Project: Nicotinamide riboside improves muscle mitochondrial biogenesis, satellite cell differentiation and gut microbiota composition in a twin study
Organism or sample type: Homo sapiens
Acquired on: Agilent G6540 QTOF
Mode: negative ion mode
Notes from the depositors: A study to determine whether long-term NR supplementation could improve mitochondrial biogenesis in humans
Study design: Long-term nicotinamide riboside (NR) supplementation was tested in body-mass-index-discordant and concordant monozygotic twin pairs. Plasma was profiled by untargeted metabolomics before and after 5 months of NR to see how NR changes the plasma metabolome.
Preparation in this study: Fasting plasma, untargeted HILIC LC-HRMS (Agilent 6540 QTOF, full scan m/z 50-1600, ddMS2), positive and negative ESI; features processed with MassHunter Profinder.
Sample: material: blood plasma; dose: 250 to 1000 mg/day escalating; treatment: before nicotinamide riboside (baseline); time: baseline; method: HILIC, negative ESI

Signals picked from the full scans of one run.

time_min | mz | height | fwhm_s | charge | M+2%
4.31 | 620.997 | 1.2e3 | 17 | - | -
4.32 | 296.991 | 1.1e3 | 6 | - | -
4.32 | 899.002 | 1.1e3 | 22 | - | -
4.33 | 410.991 | 1.4e3 | 21 | - | -
4.33 | 841.001 | 1.1e3 | 22 | - | -
4.33 | 880.999 | 1.0e3 | 19 | - | -
4.34 | 488.992 | 1.5e3 | 21 | - | -
4.34 | 506.999 | 1.4e3 | 10 | - | -
4.34 | 687.003 | 1.3e3 | 5 | - | -
4.34 | 560.995 | 1.3e3 | 19 | - | -
4.34 | 777.005 | 1.1e3 | 16 | - | -
4.34 | 236.981 | 1.1e3 | 4 | - | -
4.35 | 520.989 | 1.3e3 | 7 | - | -
4.35 | 312.992 | 1.3e3 | 18 | - | -
4.35 | 620.989 | 1.1e3 | 6 | - | -
4.35 | 270.988 | 1.0e3 | 4 | - | -
4.37 | 376.986 | 1.5e3 | 5 | - | -
4.37 | 504.999 | 1.5e3 | 15 | - | -
4.37 | 436.991 | 1.4e3 | 6 | - | -
4.37 | 785.003 | 1.1e3 | 12 | - | -
4.38 | 362.990 | 1.2e3 | 10 | - | -
4.38 | 746.999 | 1.2e3 | 26 | - | -
4.38 | 837.010 | 1.1e3 | 7 | - | -
4.38 | 618.993 | 1.1e3 | 3 | - | -
4.38 | 642.991 | 1.1e3 | 7 | - | -
4.38 | 298.995 | 1.1e3 | 15 | - | -
4.39 | 544.994 | 1.6e3 | 37 | - | -
4.39 | 372.998 | 1.5e3 | 5 | - | -
4.39 | 502.995 | 1.4e3 | 23 | - | -
4.39 | 472.992 | 1.4e3 | 7 | - | -
4.39 | 506.993 | 1.3e3 | 24 | - | -
4.39 | 627.002 | 1.1e3 | 7 | - | -
4.39 | 877.000 | 1.0e3 | 9 | - | -
4.40 | 500.992 | 1.4e3 | 13 | - | -
4.40 | 694.990 | 1.3e3 | 21 | - | -
4.40 | 442.993 | 1.2e3 | 10 | - | -
4.40 | 330.989 | 1.1e3 | 5 | - | -
4.40 | 348.995 | 1.1e3 | 15 | - | -
4.41 | 378.997 | 1.5e3 | 24 | - | -
4.41 | 711.004 | 1.5e3 | 34 | - | -
4.41 | 424.989 | 1.3e3 | 18 | - | -
4.41 | 510.999 | 1.2e3 | 12 | - | -
4.42 | 376.990 | 1.8e3 | 12 | - | -
4.42 | 522.995 | 1.7e3 | 17 | - | -
4.42 | 340.996 | 1.6e3 | 17 | - | -
4.42 | 454.996 | 1.4e3 | 15 | - | -
4.42 | 590.994 | 1.4e3 | 19 | - | -
4.42 | 791.012 | 1.3e3 | 4 | - | -
4.42 | 634.998 | 1.3e3 | 27 | - | -
4.42 | 652.996 | 1.3e3 | 14 | - | -
4.42 | 744.988 | 1.3e3 | 7 | - | -
4.42 | 292.987 | 1.2e3 | 15 | - | -
4.42 | 793.003 | 1.1e3 | 17 | - | -
4.42 | 857.012 | 1.0e3 | 4 | - | -
4.43 | 422.998 | 1.6e3 | 25 | - | -
4.43 | 252.991 | 1.2e3 | 28 | - | -
4.43 | 620.999 | 1.1e3 | 4 | - | -
4.43 | 809.002 | 1.1e3 | 22 | - | -
4.44 | 494.991 | 1.5e3 | 54 | - | -
4.44 | 396.995 | 1.5e3 | 23 | - | -
4.44 | 574.996 | 1.3e3 | 82 | - | -
4.44 | 260.995 | 1.0e3 | 7 | - | -
4.45 | 180.989 | 1.6e3 | 29 | - | -
4.45 | 516.996 | 1.6e3 | 66 | - | -
4.45 | 482.997 | 1.5e3 | 10 | - | -
4.45 | 230.989 | 1.5e3 | 37 | - | -
4.45 | 735.009 | 1.2e3 | 7 | - | -
4.45 | 654.999 | 1.2e3 | 17 | - | -
4.45 | 240.990 | 1.1e3 | 18 | - | -
4.45 | 600.995 | 1.1e3 | 17 | - | -
4.46 | 300.992 | 1.6e3 | 17 | - | -
4.46 | 514.999 | 1.4e3 | 14 | - | -
4.46 | 486.996 | 1.4e3 | 14 | - | -
4.46 | 586.995 | 1.3e3 | 11 | - | -
4.46 | 464.993 | 1.3e3 | 4 | - | -
4.46 | 622.999 | 1.2e3 | 9 | - | -
4.46 | 196.023 | 1.2e3 | 3 | - | -
4.46 | 643.000 | 1.1e3 | 12 | - | -
4.46 | 185.994 | 1.0e3 | 3 | - | -
4.47 | 470.999 | 1.4e3 | 9 | - | -
4.47 | 322.994 | 1.4e3 | 18 | - | -
4.47 | 668.995 | 1.2e3 | 10 | - | -
4.47 | 687.003 | 1.1e3 | 4 | - | -
4.48 | 436.998 | 1.5e3 | 5 | - | -
4.48 | 520.995 | 1.4e3 | 17 | - | -
4.48 | 781.001 | 1.3e3 | 53 | - | -
4.48 | 662.996 | 1.2e3 | 7 | - | -
4.48 | 259.000 | 1.2e3 | 8 | - | -
4.49 | 554.999 | 1.4e3 | 10 | - | -
4.49 | 256.988 | 1.3e3 | 10 | - | -
4.49 | 339.000 | 1.2e3 | 6 | - | -
4.49 | 320.996 | 1.2e3 | 7 | - | -
4.49 | 402.998 | 1.2e3 | 7 | - | -
4.49 | 790.999 | 1.1e3 | 4 | - | -
4.49 | 761.004 | 1.1e3 | 7 | - | -
4.49 | 765.005 | 1.1e3 | 5 | - | -
4.49 | 272.991 | 1.0e3 | 8 | - | -
4.50 | 268.985 | 1.7e3 | 6 | - | -
4.50 | 468.998 | 1.5e3 | 4 | - | -
4.50 | 436.994 | 1.4e3 | 6 | - | -
4.50 | 130.992 | 1.3e3 | 10 | - | -
4.50 | 342.989 | 1.3e3 | 15 | - | -
4.50 | 630.995 | 1.3e3 | 16 | - | -
4.50 | 526.996 | 1.3e3 | 16 | - | -
4.50 | 629.003 | 1.2e3 | 7 | - | -
4.50 | 596.995 | 1.1e3 | 10 | - | -
4.50 | 336.988 | 1.1e3 | 4 | - | -
4.50 | 262.995 | 1.1e3 | 7 | - | -
4.50 | 658.997 | 1.1e3 | 7 | - | -
4.51 | 334.994 | 1.6e3 | 10 | - | -
4.51 | 572.993 | 1.4e3 | 5 | - | -
4.51 | 262.991 | 1.3e3 | 18 | - | -
4.51 | 472.992 | 1.2e3 | 4 | - | -
4.51 | 698.999 | 1.2e3 | 13 | - | -
4.51 | 626.998 | 1.2e3 | 12 | - | -
4.51 | 496.998 | 1.1e3 | 7 | - | -
4.52 | 466.995 | 1.6e3 | 14 | - | -
4.52 | 430.994 | 1.4e3 | 37 | - | -
4.52 | 296.997 | 1.4e3 | 23 | - | -
4.52 | 460.997 | 1.3e3 | 7 | - | -
4.52 | 670.999 | 1.2e3 | 15 | - | -
4.52 | 442.991 | 1.2e3 | 5 | - | -
4.52 | 624.995 | 1.1e3 | 9 | - | -
4.52 | 686.995 | 1.0e3 | 6 | - | -
4.53 | 450.995 | 1.6e3 | 11 | - | -
4.53 | 621.000 | 1.4e3 | 4 | - | -
4.53 | 372.994 | 1.2e3 | 5 | - | -
4.53 | 675.005 | 1.2e3 | 5 | - | -
4.53 | 412.991 | 1.2e3 | 4 | - | -
4.53 | 444.985 | 1.1e3 | 4 | - | -
4.53 | 544.987 | 1.1e3 | 4 | - | -
4.54 | 779.004 | 1.3e3 | 16 | - | -
4.54 | 376.994 | 1.3e3 | 6 | - | -
4.54 | 379.000 | 1.3e3 | 4 | - | -
4.54 | 611.000 | 1.2e3 | 4 | - | -
4.54 | 667.002 | 1.1e3 | 9 | - | -
4.54 | 520.990 | 1.1e3 | 5 | - | -
4.55 | 380.995 | 1.2e3 | 3 | - | -
4.60 | 249.962 | 1.0e3 | 6 | - | -
4.65 | 1404.746 | 1.2e3 | 9 | - | -
4.66 | 1472.728 | 1.1e3 | 7 | 1 | -
4.67 | 1166.788 | 1.3e3 | 7 | - | -
4.67 | 1336.762 | 1.3e3 | 9 | - | -
4.67 | 1234.776 | 1.1e3 | 5 | - | -
4.68 | 962.828 | 1.4e3 | 5 | - | -
4.68 | 1098.803 | 1.3e3 | 9 | - | -
4.68 | 894.840 | 1.2e3 | 10 | - | -
4.68 | 1030.816 | 1.0e3 | 10 | - | -
4.70 | 826.851 | 1.2e3 | 6 | - | -
4.70 | 356.997 | 1.2e3 | 4 | - | -
4.71 | 758.864 | 1.2e3 | 4 | - | -
4.71 | 376.992 | 1.2e3 | 4 | - | -
4.72 | 368.986 | 1.5e3 | 6 | - | -
4.72 | 338.993 | 1.2e3 | 9 | - | -
4.72 | 588.996 | 1.1e3 | 8 | - | -
4.73 | 452.998 | 1.1e3 | 12 | - | -
4.74 | 657.890 | 1.1e3 | 13 | - | -
4.75 | 408.994 | 1.2e3 | 7 | - | -
4.75 | 438.996 | 1.1e3 | 10 | - | -
4.75 | 584.994 | 1.1e3 | 18 | - | -
4.75 | 632.998 | 1.1e3 | 14 | - | -
4.75 | 384.991 | 1.1e3 | 6 | - | -
4.76 | 458.990 | 1.4e3 | 15 | - | -
4.76 | 418.996 | 1.2e3 | 7 | - | -
4.76 | 582.993 | 1.2e3 | 12 | - | -
4.76 | 532.995 | 1.1e3 | 10 | - | -
4.77 | 538.993 | 1.1e3 | 9 | - | -
4.77 | 330.989 | 1.0e3 | 8 | - | -
4.78 | 344.986 | 1.4e3 | 7 | - | -
4.78 | 444.979 | 1.3e3 | 6 | - | -
4.78 | 578.868 | 1.1e3 | 11 | - | -
4.78 | 262.991 | 1.1e3 | 20 | - | -
4.78 | 486.993 | 1.1e3 | 15 | - | -
4.79 | 372.994 | 1.2e3 | 8 | - | -
4.79 | 406.991 | 1.2e3 | 18 | - | -
4.79 | 230.987 | 1.2e3 | 9 | - | -
4.79 | 488.996 | 1.1e3 | 6 | - | -
4.79 | 454.997 | 1.1e3 | 15 | - | -
4.80 | 555.003 | 1.2e3 | 6 | - | -
4.81 | 376.988 | 1.4e3 | 12 | - | -
4.81 | 386.993 | 1.1e3 | 7 | - | -
4.81 | 550.989 | 1.0e3 | 6 | - | -
4.82 | 344.983 | 1.8e3 | 6 | - | -
4.82 | 392.993 | 1.2e3 | 9 | - | -
4.83 | 542.993 | 1.1e3 | 11 | - | -
4.84 | 352.991 | 1.1e3 | 15 | - | -
4.84 | 346.993 | 1.1e3 | 12 | - | -
4.85 | 522.997 | 1.2e3 | 18 | - | -
4.85 | 430.986 | 1.2e3 | 4 | - | -
4.85 | 546.997 | 1.2e3 | 14 | - | -
4.85 | 132.867 | 1.1e3 | 9 | - | -
4.86 | 382.997 | 1.2e3 | 17 | - | -
4.86 | 482.993 | 1.2e3 | 15 | - | -
4.86 | 434.995 | 1.2e3 | 29 | - | -
4.86 | 510.882 | 1.1e3 | 11 | - | -
4.86 | 650.999 | 1.1e3 | 13 | - | -
4.86 | 654.997 | 1.1e3 | 15 | - | -
4.86 | 460.993 | 1.0e3 | 12 | - | -
4.87 | 502.996 | 1.2e3 | 37 | - | -
4.88 | 388.994 | 1.2e3 | 28 | - | -
